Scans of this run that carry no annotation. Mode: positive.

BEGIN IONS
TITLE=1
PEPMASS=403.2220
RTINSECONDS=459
401.282 69
401.221 65
401.169 100
401.129 74
385.728 100
363.241 91
341.183 81
337.138 67
334.236 85
317.176 61
287.028 74
284.267 100
265.142 72
261.143 65
224.917 76
216.193 76
195.964 69
129.987 76
END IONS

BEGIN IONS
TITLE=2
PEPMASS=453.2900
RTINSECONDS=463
451.336 60
451.287 81
450.286 53
419.261 53
415.294 65
414.268 52
413.269 100
405.983 53
371.254 78
369.243 73
341.172 53
336.189 51
329.236 56
253.110 66
218.104 65
178.123 58
143.014 54
115.076 65
END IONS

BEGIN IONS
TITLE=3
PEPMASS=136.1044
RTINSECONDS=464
134.100 13
122.097 15
121.090 100
117.965 14
109.103 12
106.066 15
98.897 12
94.062 13
66.087 18
END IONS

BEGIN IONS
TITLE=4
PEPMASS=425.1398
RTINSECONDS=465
423.216 9
422.292 12
387.211 10
384.194 8
367.223 10
362.284 8
346.239 18
345.240 100
343.244 9
291.253 10
287.200 9
273.122 9
269.229 9
251.919 12
184.912 9
168.927 9
157.097 8
105.033 10
END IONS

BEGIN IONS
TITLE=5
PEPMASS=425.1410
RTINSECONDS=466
423.275 9
423.226 5
422.252 6
387.865 6
387.254 5
366.275 5
365.263 5
346.239 28
345.315 5
345.240 100
345.015 5
327.228 5
303.196 6
289.067 5
288.926 5
190.167 5
180.098 6
173.082 6
END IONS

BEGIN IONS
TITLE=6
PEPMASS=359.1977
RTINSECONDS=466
357.213 81
357.168 79
356.288 67
342.297 63
321.239 72
317.147 70
313.195 68
288.949 100
288.915 56
231.082 63
226.954 65
223.128 70
210.125 84
165.027 82
151.157 86
129.985 65
104.091 72
END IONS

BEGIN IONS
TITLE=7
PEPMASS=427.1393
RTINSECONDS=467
425.169 8
409.343 6
399.827 6
379.203 9
371.260 7
367.143 6
346.240 18
345.240 100
316.177 7
295.253 7
293.253 7
288.915 6
288.232 6
271.991 7
226.960 6
155.108 6
133.086 6
103.961 6
END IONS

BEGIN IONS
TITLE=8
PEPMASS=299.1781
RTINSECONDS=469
297.219 33
279.235 45
258.279 31
253.212 29
253.101 29
238.224 100
237.227 53
219.214 61
211.136 30
195.168 30
185.082 31
177.109 36
172.141 29
143.107 29
139.083 29
133.104 34
129.095 34
123.119 50
END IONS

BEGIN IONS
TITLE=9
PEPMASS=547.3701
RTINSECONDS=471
545.419 9
533.363 9
501.146 9
492.565 11
481.250 9
463.259 9
449.303 9
331.250 9
330.193 10
329.200 29
312.195 14
311.189 100
294.182 15
293.181 81
274.188 10
245.194 11
197.144 9
138.071 13
END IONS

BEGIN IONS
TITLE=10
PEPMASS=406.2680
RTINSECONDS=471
404.400 73
403.242 73
389.345 73
347.259 76
339.165 75
329.164 80
307.311 98
307.270 82
306.276 98
299.207 73
248.247 82
242.203 78
190.081 85
179.003 80
167.089 100
155.007 87
147.117 89
107.084 75
END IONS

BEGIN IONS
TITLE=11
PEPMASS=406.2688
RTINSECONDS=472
404.471 58
403.248 100
368.181 68
367.243 52
363.205 58
350.819 57
350.148 57
341.003 53
326.158 49
299.194 49
277.194 51
265.057 61
259.118 71
234.155 82
204.172 53
175.145 52
135.118 48
129.990 61
END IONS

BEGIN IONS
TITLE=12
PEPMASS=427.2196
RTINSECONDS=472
425.225 82
425.158 52
395.187 49
383.216 49
367.225 81
359.186 57
347.251 58
345.240 100
311.181 90
309.296 48
289.747 54
271.028 52
227.953 48
205.054 57
204.184 52
189.014 49
179.072 48
155.141 53
END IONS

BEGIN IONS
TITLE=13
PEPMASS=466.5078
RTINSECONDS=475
464.368 55
463.299 61
462.094 87
451.291 57
389.260 100
332.950 76
258.110 67
255.070 81
251.161 57
227.170 67
188.997 70
158.963 55
150.131 55
END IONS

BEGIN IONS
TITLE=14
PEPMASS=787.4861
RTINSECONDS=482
624.339 10
597.326 9
483.104 8
434.279 12
413.253 8
408.266 11
406.261 31
405.260 100
377.290 9
375.123 7
355.192 8
308.956 8
293.843 8
287.196 8
274.033 8
226.951 7
178.045 9
157.107 11
END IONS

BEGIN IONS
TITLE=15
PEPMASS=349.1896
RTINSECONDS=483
347.354 37
347.241 29
345.695 33
315.283 35
315.244 38
307.220 41
305.212 100
284.197 31
277.207 35
245.088 36
241.204 42
219.184 33
195.026 46
137.058 38
134.998 30
133.065 34
109.070 36
95.045 30
END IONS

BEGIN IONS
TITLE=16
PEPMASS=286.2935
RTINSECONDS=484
284.305 44
263.246 26
244.219 27
243.234 100
241.210 25
225.849 27
175.973 27
167.145 30
166.064 25
165.168 24
151.157 44
149.134 25
137.133 25
129.068 28
128.073 30
108.997 26
101.057 25
97.104 33
END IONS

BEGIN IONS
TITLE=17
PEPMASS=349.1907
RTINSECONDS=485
347.076 81
327.202 66
313.222 82
311.103 61
287.317 71
287.270 73
287.246 86
287.206 63
273.009 73
269.216 61
265.147 81
230.205 100
191.178 68
159.111 65
149.097 63
143.071 82
116.983 69
115.020 74
END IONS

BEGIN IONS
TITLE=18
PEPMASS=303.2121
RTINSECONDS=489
301.179 65
301.147 52
285.183 52
282.184 52
281.174 54
262.220 100
237.109 61
230.136 59
228.145 54
223.092 58
221.153 70
219.078 63
196.973 55
178.112 54
161.135 62
150.134 56
124.994 62
105.068 65
END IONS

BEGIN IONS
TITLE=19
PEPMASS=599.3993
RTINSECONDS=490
561.409 14
497.367 9
453.220 9
390.242 8
355.213 18
341.201 8
337.205 79
326.222 9
325.207 12
320.196 11
319.193 100
317.115 9
313.195 8
297.078 12
268.225 9
239.147 9
219.172 10
184.888 10
END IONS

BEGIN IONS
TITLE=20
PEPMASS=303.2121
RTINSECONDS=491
301.217 23
301.138 100
301.077 21
299.188 23
268.065 28
265.199 28
259.253 30
243.219 32
215.015 32
208.120 25
199.146 30
189.060 29
181.119 28
161.008 25
149.092 30
137.091 26
END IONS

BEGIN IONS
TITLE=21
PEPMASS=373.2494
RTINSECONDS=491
371.172 31
371.111 41
370.302 36
370.237 31
357.287 36
357.148 26
345.192 35
337.214 29
334.228 44
325.212 87
319.198 31
315.162 25
245.059 36
226.079 26
213.132 28
198.030 28
171.129 27
166.083 100
END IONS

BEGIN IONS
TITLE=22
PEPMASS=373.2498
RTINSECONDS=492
371.398 39
371.254 47
371.164 68
338.285 45
334.238 53
325.214 66
313.205 39
237.985 45
222.222 39
217.106 42
213.190 43
189.167 44
189.057 58
187.052 38
166.083 100
155.108 39
121.101 51
77.020 39
END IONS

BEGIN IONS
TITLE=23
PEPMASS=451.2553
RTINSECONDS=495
449.304 48
449.221 22
448.303 100
437.355 33
413.185 55
411.237 23
393.207 30
391.224 25
390.286 66
389.276 50
386.834 22
375.269 22
372.181 28
369.197 22
357.133 23
347.261 26
228.157 30
175.951 25
END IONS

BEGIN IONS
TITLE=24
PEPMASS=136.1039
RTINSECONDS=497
134.072 13
130.958 12
122.084 12
121.901 11
121.088 100
120.079 14
119.067 11
108.083 13
107.075 17
106.991 11
106.065 9
94.062 11
END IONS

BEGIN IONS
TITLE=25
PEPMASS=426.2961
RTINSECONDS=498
381.281 9
380.271 23
369.220 9
367.246 12
337.214 8
324.699 9
314.079 9
267.220 18
266.212 100
260.191 9
259.175 20
258.170 62
253.183 9
238.217 77
235.146 9
192.967 9
174.133 9
144.075 8
END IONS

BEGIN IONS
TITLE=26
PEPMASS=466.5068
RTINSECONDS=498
464.274 100
463.767 15
463.373 15
444.008 14
440.769 13
431.331 14
424.228 12
423.286 13
394.174 15
375.859 13
330.927 15
292.027 17
285.083 18
242.288 32
239.092 13
229.099 12
214.253 13
163.078 18
END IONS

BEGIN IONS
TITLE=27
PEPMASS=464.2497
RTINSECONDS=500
462.409 66
461.798 66
461.353 62
424.187 85
423.355 72
421.348 57
405.283 93
384.170 71
370.160 62
343.206 100
327.206 72
242.285 75
239.147 95
214.167 66
201.017 61
193.116 71
152.955 61
107.086 77
END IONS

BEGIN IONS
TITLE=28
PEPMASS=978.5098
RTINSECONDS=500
743.392 3
698.257 3
554.254 5
553.919 3
553.255 15
517.152 4
450.312 7
449.303 34
448.302 100
430.923 4
426.333 3
421.279 3
363.807 4
356.167 3
322.258 3
320.867 3
299.114 3
226.955 3
END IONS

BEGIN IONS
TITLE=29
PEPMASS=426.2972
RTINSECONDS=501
381.282 3
380.281 14
268.219 3
267.214 20
266.213 100
259.173 7
258.171 56
239.219 12
238.218 62
116.069 6
END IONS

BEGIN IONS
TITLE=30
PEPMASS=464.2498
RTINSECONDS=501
462.316 100
425.352 41
424.195 39
394.123 39
383.313 42
346.154 35
313.117 40
299.076 38
297.160 53
268.978 47
265.942 47
253.107 39
242.292 36
240.913 35
217.083 39
214.249 40
147.119 41
147.083 37
END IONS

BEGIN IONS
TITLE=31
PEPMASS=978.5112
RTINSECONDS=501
699.131 2
554.256 2
553.254 12
452.314 2
451.309 3
450.944 2
450.308 9
449.308 32
448.436 2
448.392 2
448.303 100
242.171 3
178.202 2
158.968 2
END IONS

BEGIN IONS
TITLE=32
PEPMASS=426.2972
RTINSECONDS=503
381.280 5
380.278 12
366.301 5
284.221 2
268.217 3
267.217 15
266.212 100
259.174 12
258.170 66
239.218 13
238.217 72
116.072 7
END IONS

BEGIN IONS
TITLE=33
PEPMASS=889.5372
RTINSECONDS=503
647.411 5
622.407 5
480.873 5
466.535 27
466.281 14
465.284 30
464.280 100
463.319 5
462.324 7
449.396 5
449.308 6
448.306 15
423.202 5
416.114 5
370.261 6
347.915 6
294.932 5
149.922 6
END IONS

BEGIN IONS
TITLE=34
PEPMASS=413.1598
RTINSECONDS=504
411.290 27
411.233 32
397.305 27
397.273 32
379.428 32
371.168 30
356.168 30
349.185 31
347.258 27
301.152 33
273.028 100
247.076 38
177.162 28
157.099 35
129.066 26
95.088 29
END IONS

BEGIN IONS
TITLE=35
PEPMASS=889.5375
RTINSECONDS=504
840.781 5
834.016 6
772.869 6
618.828 6
527.059 6
467.533 13
467.284 7
466.537 23
466.288 30
465.281 20
464.278 100
461.124 5
450.327 6
449.307 5
448.305 24
417.190 5
308.236 6
216.926 8
END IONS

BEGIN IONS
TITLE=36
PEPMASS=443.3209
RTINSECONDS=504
441.342 39
441.303 53
441.264 40
427.317 54
426.317 100
375.189 42
362.267 37
340.184 37
298.207 49
275.117 38
266.215 42
258.168 36
245.184 41
243.120 40
209.056 43
203.990 35
150.058 39
145.965 35
END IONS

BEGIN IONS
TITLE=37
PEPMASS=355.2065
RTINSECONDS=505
353.159 63
344.221 60
336.298 53
331.299 67
314.310 65
313.210 100
295.177 63
292.231 54
287.206 60
223.131 53
214.916 62
212.157 68
207.245 63
202.252 58
155.111 62
137.128 57
135.002 54
116.081 66
END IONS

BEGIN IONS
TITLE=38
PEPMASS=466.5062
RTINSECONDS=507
464.282 100
464.196 19
463.782 25
463.273 21
425.340 19
398.198 18
375.851 23
332.953 19
330.923 17
328.171 22
313.237 27
303.226 22
247.201 16
242.291 31
240.895 16
219.034 17
187.066 20
186.932 20
END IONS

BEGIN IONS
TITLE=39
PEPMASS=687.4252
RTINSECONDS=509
684.428 8
683.421 12
671.290 6
451.281 6
437.176 6
396.207 7
356.234 15
355.226 100
327.292 7
326.217 6
325.854 7
307.185 7
292.204 8
252.970 6
226.974 7
217.930 8
188.076 6
179.103 7
END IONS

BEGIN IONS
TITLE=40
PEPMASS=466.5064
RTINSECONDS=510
464.393 90
464.279 100
463.771 81
463.382 76
463.321 83
439.234 72
433.258 90
419.154 72
407.245 86
358.156 76
328.135 81
271.316 74
270.105 78
265.955 78
254.908 71
253.088 69
251.047 91
227.164 86
END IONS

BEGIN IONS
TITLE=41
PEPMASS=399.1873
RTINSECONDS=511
397.303 64
357.758 73
357.178 86
345.163 81
340.874 71
330.909 63
316.941 69
283.248 61
269.134 98
243.216 66
243.142 78
240.194 100
239.092 95
229.213 71
222.124 61
163.123 75
160.081 63
97.065 75
END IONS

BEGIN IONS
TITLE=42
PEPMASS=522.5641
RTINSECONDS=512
520.326 100
492.286 9
453.335 8
448.181 8
446.094 9
419.289 9
411.907 9
407.233 8
375.208 10
367.177 11
345.209 9
306.202 13
286.105 8
273.174 8
270.319 8
199.118 9
149.136 10
129.987 9
END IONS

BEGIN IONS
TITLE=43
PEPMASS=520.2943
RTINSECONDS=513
518.349 100
517.560 45
517.370 76
458.423 44
457.358 50
451.201 44
420.272 95
346.239 42
306.201 45
281.062 52
270.278 42
232.092 49
226.951 50
209.039 63
208.915 43
195.035 47
187.112 44
149.104 50
END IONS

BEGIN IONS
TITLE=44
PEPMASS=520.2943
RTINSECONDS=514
518.335 100
518.253 15
517.374 28
493.328 15
486.402 14
480.477 14
472.406 13
456.308 14
421.277 18
414.208 15
377.253 14
329.893 17
306.201 33
294.098 16
289.197 15
288.196 13
213.222 14
165.019 14
END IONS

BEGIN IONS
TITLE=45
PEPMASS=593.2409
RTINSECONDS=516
591.539 23
590.866 20
578.235 20
566.301 25
559.347 25
533.253 100
505.218 25
491.241 29
447.217 21
434.255 20
433.238 24
432.166 24
431.195 31
315.286 25
209.241 26
204.938 24
200.124 31
187.110 23
END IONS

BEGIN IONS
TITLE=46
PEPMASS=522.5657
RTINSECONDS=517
520.581 41
520.389 31
520.327 100
479.355 33
455.171 31
444.328 41
441.313 45
439.322 37
403.240 33
331.087 41
328.363 32
295.882 33
289.182 36
282.008 37
216.998 35
215.144 30
173.074 31
133.086 33
END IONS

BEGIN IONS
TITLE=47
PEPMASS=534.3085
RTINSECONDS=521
531.237 45
529.409 40
511.176 44
506.308 38
499.165 39
464.277 47
455.319 37
421.978 39
406.249 41
394.253 39
379.211 39
292.188 100
261.175 44
185.112 36
179.117 38
177.125 39
159.106 40
123.942 40
END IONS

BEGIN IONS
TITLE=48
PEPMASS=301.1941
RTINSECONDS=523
299.348 32
299.162 17
285.183 18
282.251 16
276.260 38
258.255 100
257.246 55
257.162 16
240.245 23
239.244 15
222.237 16
216.204 17
177.112 18
137.140 18
121.103 20
111.136 16
111.116 18
95.088 17
END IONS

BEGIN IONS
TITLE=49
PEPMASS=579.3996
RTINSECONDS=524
577.335 5
575.380 3
502.380 3
367.296 3
325.215 4
319.228 4
318.207 3
313.286 3
309.204 3
303.216 5
302.214 20
301.212 100
271.109 3
269.170 4
248.105 3
239.238 5
234.128 3
139.036 3
END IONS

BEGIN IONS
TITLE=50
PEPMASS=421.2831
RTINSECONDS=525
419.276 100
413.755 16
406.246 12
400.325 13
399.163 15
382.165 12
360.242 14
349.227 14
338.245 16
332.246 15
331.267 12
331.212 29
313.204 52
307.262 13
303.233 17
295.192 23
282.148 12
276.221 12
END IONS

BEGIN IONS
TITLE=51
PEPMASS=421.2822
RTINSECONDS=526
419.278 100
354.234 10
353.259 11
337.221 8
331.218 26
321.191 9
314.208 11
313.204 34
303.743 10
295.362 9
295.196 13
294.224 18
292.194 9
276.197 9
246.129 11
195.110 9
157.099 11
149.029 9
END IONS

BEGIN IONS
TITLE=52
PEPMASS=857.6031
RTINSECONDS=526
855.534 5
763.423 4
625.442 4
579.437 4
484.140 5
443.292 4
415.269 4
409.335 4
347.210 5
345.210 4
319.219 6
313.110 5
308.079 4
303.231 5
302.216 22
301.211 100
227.086 4
188.079 5
END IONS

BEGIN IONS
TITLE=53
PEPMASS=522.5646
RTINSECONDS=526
520.611 71
519.414 80
479.202 83
462.337 77
455.280 65
455.179 68
449.306 91
324.165 65
319.260 74
319.233 65
314.312 70
306.192 87
281.052 97
279.214 71
224.202 71
218.131 67
216.152 75
130.157 100
END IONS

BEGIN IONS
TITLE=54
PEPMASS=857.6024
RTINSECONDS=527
855.583 9
724.583 9
587.370 7
582.280 7
543.435 7
531.334 9
517.479 7
386.166 7
342.172 9
327.192 7
302.214 20
301.211 100
300.099 8
277.147 8
236.827 7
207.065 8
117.997 7
69.079 8
END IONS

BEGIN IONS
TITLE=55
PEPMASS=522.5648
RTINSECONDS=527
520.325 65
519.840 35
519.340 38
502.353 40
483.379 35
474.883 34
455.312 48
345.207 44
311.240 34
306.200 39
299.182 52
284.120 38
283.275 38
270.320 100
267.115 41
217.071 43
214.086 35
197.135 45
END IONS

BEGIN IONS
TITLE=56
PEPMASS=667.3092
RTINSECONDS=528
665.742 49
665.493 54
665.450 62
640.302 60
609.307 64
595.330 45
594.311 73
593.309 100
540.309 34
531.330 52
507.246 42
494.271 41
466.256 34
409.247 34
357.202 60
351.274 36
267.198 52
158.061 34
END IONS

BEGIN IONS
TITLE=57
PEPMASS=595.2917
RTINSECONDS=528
591.529 19
572.513 19
566.292 18
537.285 25
525.836 23
465.247 24
429.234 29
423.228 31
349.230 18
337.243 17
337.134 27
331.214 25
302.213 26
301.250 18
301.211 100
295.196 55
267.198 26
113.108 17
END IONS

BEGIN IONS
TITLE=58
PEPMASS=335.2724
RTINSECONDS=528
333.274 55
333.202 28
332.324 31
314.284 33
314.210 52
313.199 43
303.743 36
303.241 29
296.196 29
295.194 45
294.723 31
294.351 27
294.232 100
285.221 33
276.222 34
273.187 28
257.252 30
239.249 31
END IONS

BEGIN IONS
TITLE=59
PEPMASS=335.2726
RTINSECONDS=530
333.206 49
333.162 48
326.361 73
313.200 45
294.723 46
287.163 51
285.748 49
272.198 61
257.258 56
235.180 59
205.140 59
189.164 51
188.025 55
185.128 68
175.148 52
174.146 47
121.101 100
95.086 52
END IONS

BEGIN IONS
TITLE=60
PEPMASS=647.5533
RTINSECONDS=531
615.896 8
489.439 8
487.427 7
336.296 24
335.292 100
334.241 10
333.175 6
329.232 7
295.206 7
275.157 6
235.134 6
227.086 6
217.098 6
215.091 7
212.149 7
203.147 6
155.103 6
153.076 8
END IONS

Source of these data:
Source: Cyanobacteria
Mass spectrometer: maXis
Preparation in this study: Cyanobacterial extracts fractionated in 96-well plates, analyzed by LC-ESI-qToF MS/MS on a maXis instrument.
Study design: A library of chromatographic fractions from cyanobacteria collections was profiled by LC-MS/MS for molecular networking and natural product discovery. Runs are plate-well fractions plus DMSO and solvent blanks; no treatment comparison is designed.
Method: LC-ESI-qToF MS/MS, maXis
Title: Cyanobacteria
